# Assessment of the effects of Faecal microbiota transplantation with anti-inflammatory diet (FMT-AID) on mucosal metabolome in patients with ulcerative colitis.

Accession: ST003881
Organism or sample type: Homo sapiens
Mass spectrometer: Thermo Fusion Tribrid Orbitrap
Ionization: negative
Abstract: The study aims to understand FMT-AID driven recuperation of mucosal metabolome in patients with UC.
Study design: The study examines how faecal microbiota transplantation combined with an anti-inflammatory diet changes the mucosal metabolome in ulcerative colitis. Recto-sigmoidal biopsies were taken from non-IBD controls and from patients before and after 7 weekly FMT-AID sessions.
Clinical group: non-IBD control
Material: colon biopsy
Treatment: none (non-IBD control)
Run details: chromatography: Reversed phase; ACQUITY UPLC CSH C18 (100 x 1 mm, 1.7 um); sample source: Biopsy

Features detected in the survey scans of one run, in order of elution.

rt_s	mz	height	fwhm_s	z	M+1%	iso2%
725	189.8613	2.0e4	25	-	-	-
725	83.9307	1.9e4	49	-	-	-
725	85.9464	1.8e4	33	-	-	-
725	156.8656	1.7e4	82	-	-	-
725	345.8620	1.7e4	26	-	-	-
725	189.9210	1.4e4	44	-	-	-
725	114.9898	1.4e4	26	-	-	-
725	279.7673	1.3e4	9	-	-	-
727	101.9411	7.3e4	91	-	-	-
727	192.9933	4.4e4	30	-	-	-
727	216.8538	4.1e4	37	-	-	-
727	270.9711	3.1e4	26	-	-	-
727	164.8974	2.5e4	61	-	-	-
727	234.9118	2.2e4	78	-	-	-
727	364.1255	1.9e4	101	-	-	-
727	362.9413	1.8e4	66	-	-	-
727	217.9011	1.7e4	33	-	-	-
727	327.9215	1.5e4	47	-	-	-
727	171.9316	1.2e4	23	-	-	-
729	378.9189	6.4e4	58	-	-	-
729	142.9288	3.5e4	44	-	-	-
729	135.0310	3.4e4	21	-	-	-
729	197.9631	2.8e4	35	-	-	-
729	268.8686	2.2e4	51	-	-	-
729	306.0769	1.7e4	54	-	-	-
729	236.8577	1.3e4	75	-	-	-
731	129.9757	2.3e5	56	-	-	-
731	343.0035	7.7e4	40	-	-	-
731	226.9660	7.6e4	61	-	-	-
731	232.9148	7.0e4	77	-	-	-
731	435.2510	4.9e4	33	-	-	-
731	506.1971	4.2e4	30	-	-	-
731	242.9760	3.3e4	26	-	-	-
731	171.8317	2.9e4	14	-	-	-
731	100.9260	2.8e4	58	-	-	-
731	347.0347	1.9e4	42	-	-	-
731	257.9192	1.7e4	54	-	-	-
731	152.9784	1.6e4	42	-	-	-
731	138.8898	1.5e4	59	-	-	-
731	436.8775	1.4e4	42	-	-	-
731	386.8629	1.3e4	35	-	-	-
733	119.9074	2.0e5	73	-	-	-
733	420.2510	1.1e5	25	1	24	-
733	294.9537	3.0e4	63	-	-	-
733	437.2412	2.9e4	19	-	-	-
733	331.8464	2.7e4	37	-	-	-
733	174.9263	2.6e4	47	-	-	-
733	374.2453	2.1e4	30	-	-	-
733	452.9234	1.5e4	59	-	-	-
733	118.8995	1.3e4	30	-	-	-
733	332.9222	1.3e4	14	-	-	-
733	410.2222	1.3e4	9	-	-	-
734	158.9784	2.9e5	92	-	-	-
734	166.9984	3.8e4	64	-	-	-
734	150.9827	2.7e4	37	-	-	-
734	333.9384	1.7e4	37	-	-	-
734	265.9509	1.3e4	32	-	-	-
734	252.9036	1.2e4	37	-	-	-
736	140.9859	1.1e5	70	-	-	-
736	194.9058	5.9e4	33	-	-	-
736	201.9060	4.4e4	54	-	-	-
736	300.9025	4.3e4	70	-	-	-
736	329.8494	3.9e4	39	-	-	-
736	243.8899	3.9e4	47	-	-	-
736	246.8866	3.7e4	75	-	-	-
736	177.9030	3.1e4	40	-	-	-
736	181.9173	3.1e4	73	-	-	-
736	339.8781	1.8e4	44	-	-	-
736	289.8953	1.5e4	33	-	-	-
736	243.0623	1.4e4	21	-	-	-
736	264.9347	1.4e4	52	-	-	-
736	163.9775	1.3e4	24	-	-	-
736	161.9028	1.2e4	47	-	-	-
738	165.8942	8.3e4	71	-	-	-
738	207.9675	3.5e4	49	-	-	-
738	213.8798	3.2e4	39	-	-	-
738	253.9189	3.2e4	47	-	-	-
738	368.8901	2.5e4	59	-	-	-
738	130.9366	2.0e4	54	-	-	-
738	296.8906	1.8e4	77	-	-	-
738	357.9220	1.5e4	45	-	-	-
738	122.9754	1.3e4	33	-	-	-
740	163.8972	2.6e5	75	-	-	-
740	248.9606	1.9e5	71	-	-	-
740	235.8582	7.0e4	52	-	-	-
740	121.9044	6.0e4	70	-	-	-
740	238.9317	5.9e4	92	-	-	-
740	121.9439	5.9e4	59	-	-	-
740	130.9834	3.5e4	75	-	-	-
740	228.9602	3.0e4	39	-	-	-
740	170.9441	2.1e4	94	-	-	-
740	216.9371	1.9e4	91	-	-	-
740	374.9070	1.8e4	85	-	-	-
741	119.9468	1.6e5	85	-	-	-
741	194.0458	3.2e4	44	-	-	-
741	215.0328	1.8e4	30	-	-	-
741	308.9164	1.5e4	84	-	-	-
741	290.8737	1.5e4	49	-	-	-
741	261.9394	1.4e4	47	-	-	-
741	256.8465	1.3e4	66	-	-	-
741	230.9559	1.3e4	30	-	-	-
741	179.9026	1.2e4	40	-	-	-
741	225.9237	1.2e4	30	-	-	-
743	104.9538	1.2e5	103	-	-	-
743	151.0399	6.8e4	17	-	-	-
743	120.9075	2.4e4	68	-	-	-
743	238.9368	2.0e4	52	-	-	-
743	251.8717	1.5e4	30	-	-	-
743	250.8877	1.5e4	56	-	-	-
743	351.9053	1.4e4	36	-	-	-
743	226.0650	1.2e4	31	-	-	-
743	237.8554	1.2e4	57	-	-	-
745	233.8611	1.0e5	56	-	-	-
745	281.8638	4.9e4	57	-	-	-
745	306.9195	4.2e4	78	-	-	-
745	298.8877	1.5e4	56	-	-	-
747	166.9242	9.7e4	91	-	-	-
747	279.8667	7.1e4	54	-	-	-
747	148.9496	5.0e4	98	-	-	-
747	154.8983	4.2e4	89	-	-	-
747	342.0599	4.0e4	73	-	-	-
747	228.9028	1.7e4	64	-	-	-
747	241.0119	1.4e4	75	-	-	-
748	315.8336	6.5e4	83	-	-	-
748	273.8321	5.0e4	68	-	-	-
748	289.9342	2.6e4	59	-	-	-
748	240.9288	2.1e4	78	-	-	-
748	173.8290	2.1e4	50	-	-	-
750	136.8629	1.7e5	40	-	-	-
752	193.9519	4.5e4	59	-	-	-
753	219.9515	5.4e4	71	-	-	-
753	346.0562	2.5e4	64	-	-	-
753	131.9514	2.2e4	61	-	-	-
753	143.9347	1.8e4	16	-	-	-
753	150.9466	1.7e4	91	-	-	-
753	299.9245	1.3e4	33	-	-	-
755	169.8338	2.1e5	45	-	-	-
755	150.8894	2.1e4	64	-	-	-
755	354.0617	1.9e4	48	-	-	-
755	115.9236	1.6e4	61	-	-	-
755	322.1147	1.5e4	105	-	-	-
755	173.8942	1.3e4	38	-	-	-
757	191.8603	1.1e5	61	-	-	-
757	174.8871	5.6e4	85	-	-	-
757	271.9295	2.4e4	54	-	-	-
757	257.0069	1.4e4	64	-	-	-
757	281.8545	1.4e4	82	-	-	-
759	203.8862	1.5e5	60	-	-	-
759	317.8307	4.7e4	80	-	-	-
759	226.9962	2.2e4	59	-	-	-
759	205.8832	2.1e4	61	-	-	-
759	201.9322	1.3e4	33	-	-	-
760	167.8365	1.9e5	54	-	-	-
760	222.9502	3.6e4	69	-	-	-
760	157.8992	2.5e4	50	-	-	-
762	138.9800	3.2e4	68	-	-	-
762	176.8840	2.0e4	82	-	-	-
762	159.8962	1.5e4	47	-	-	-
762	450.0805	1.3e4	21	-	-	-
764	171.8315	6.9e4	45	-	-	-
764	223.8395	4.3e4	75	-	-	-
764	490.8178	2.8e4	50	-	-	-
764	154.8686	1.9e4	89	-	-	-
764	134.8670	1.4e4	12	-	-	-
764	547.9578	1.3e4	15	-	-	-
764	209.9226	1.3e4	57	-	-	-
766	211.9180	2.4e5	63	-	-	-
766	177.9569	8.9e4	64	-	-	-
766	325.5374	2.4e4	61	-	-	-
766	136.9643	2.1e4	68	-	-	-
766	199.8938	1.4e4	42	-	-	-
767	213.9150	7.1e4	64	-	-	-
767	195.8544	3.6e4	61	-	-	-
767	158.8466	2.2e4	69	-	-	-
767	438.5671	1.8e4	45	-	-	-
767	193.0353	1.3e4	47	-	-	-
769	201.8892	2.2e5	66	-	-	-
769	167.9280	2.6e4	66	-	-	-
769	220.8451	2.3e4	66	-	-	-
769	628.0710	2.2e4	73	-	-	-
769	104.9279	2.0e4	71	-	-	-
769	536.8235	1.9e4	69	-	-	-
769	338.8746	1.7e4	76	-	-	-
769	206.8431	1.4e4	43	-	-	-
769	389.0690	1.2e4	61	-	-	-
771	92.9279	1.1e5	77	-	-	-
771	193.8574	1.0e5	61	-	-	-
771	112.9876	1.8e4	36	-	-	-
771	241.7934	1.4e4	50	-	-	-
771	440.9771	1.3e4	68	-	-	-
772	122.8940	1.3e5	69	-	-	-
772	261.8134	3.6e4	62	-	-	-
772	217.8502	2.6e4	75	-	-	-
772	222.9472	1.7e4	66	-	-	-
772	251.8223	1.6e4	68	-	-	-
772	205.8341	1.2e4	38	-	-	-
774	179.8417	9.0e4	52	-	-	-
774	94.9249	7.6e4	71	-	-	-
774	253.8269	5.9e4	61	-	-	-
774	124.8911	4.1e4	57	-	-	-
774	223.9511	1.4e4	55	-	-	-
774	279.9054	1.2e4	34	-	-	-
776	187.8736	1.1e5	68	-	-	-
776	198.8083	2.4e4	45	-	-	-
776	191.8676	1.3e4	56	-	-	-
776	333.8388	1.2e4	30	-	-	-
778	267.8482	2.3e5	73	-	-	-
778	127.8701	1.3e5	64	-	-	-
778	135.9018	1.2e5	68	-	-	-
778	161.8497	1.1e5	54	-	-	-
778	177.8446	1.0e5	50	-	-	-
778	163.8468	1.0e5	52	-	-	-
778	159.8599	8.0e4	57	-	-	-
778	143.9351	2.1e4	31	-	-	-
778	221.9029	2.1e4	98	-	-	-
778	222.8422	1.6e4	69	-	-	-
778	91.0050	1.5e4	27	-	-	-
778	227.8790	1.4e4	56	-	-	-
778	268.8480	1.3e4	76	-	-	-
779	221.8425	2.7e5	78	-	-	-
779	256.8221	5.5e4	66	-	-	-
779	137.8989	3.3e4	68	-	-	-
779	181.8389	2.8e4	49	-	-	-
779	223.9023	1.8e4	59	-	-	-
779	181.8975	1.3e4	54	-	-	-
779	132.9462	1.2e4	38	-	-	-
781	125.8731	2.2e5	66	-	-	-
781	157.8629	1.3e5	62	-	-	-
781	201.8020	1.1e5	43	-	-	-
781	189.8706	7.5e4	62	-	-	-
781	258.8191	5.4e4	64	-	-	-
781	211.8308	4.8e4	50	-	-	-
781	269.8450	4.0e4	75	-	-	-
781	361.8727	2.7e4	73	-	-	-
781	196.8113	2.0e4	45	-	-	-
781	260.8163	1.8e4	76	-	-	-
781	222.8526	1.4e4	43	-	-	-
783	197.9023	1.5e5	64	-	-	-
783	164.8360	1.3e5	71	-	-	-
783	219.8625	5.9e4	66	-	-	-
783	165.8438	3.0e4	52	-	-	-
783	116.9304	2.9e4	36	-	-	-
783	129.8672	2.2e4	57	-	-	-
783	342.8252	2.1e4	61	-	-	-
783	166.8330	1.3e4	57	-	-	-
783	216.8690	1.3e4	50	-	-	-
785	203.8444	8.1e4	54	-	-	-
785	223.8488	6.6e4	45	-	-	-
785	185.8750	4.3e4	57	-	-	-
785	225.8458	1.8e4	45	-	-	-
785	220.8555	1.4e4	35	-	-	-
785	233.8777	1.2e4	38	-	-	-
788	136.8629	8.5e4	9	-	-	-
788	193.8155	5.1e4	43	-	-	-
788	213.8732	3.5e4	59	-	-	-
788	171.8316	3.4e4	9	-	-	-
788	75.0085	2.8e4	62	-	-	-
788	489.5720	1.4e4	31	-	-	-
790	266.8509	2.1e4	76	-	-	-
790	161.8756	1.5e4	69	-	-	-
791	299.8289	1.4e4	36	-	-	-
791	161.8423	1.2e4	56	-	-	-
793	221.8517	6.1e4	43	-	-	-
795	208.8401	1.2e4	42	-	-	-
797	143.9350	2.1e4	21	-	-	-
799	171.8319	3.1e4	12	-	-	-
799	429.8603	1.4e4	54	-	-	-
800	136.8630	7.5e4	9	-	-	-
800	82.9717	1.3e4	43	-	-	-
804	91.0050	2.1e4	38	-	-	-
807	171.8318	2.0e4	19	-	-	-
809	170.9435	1.2e4	10	-	-	-
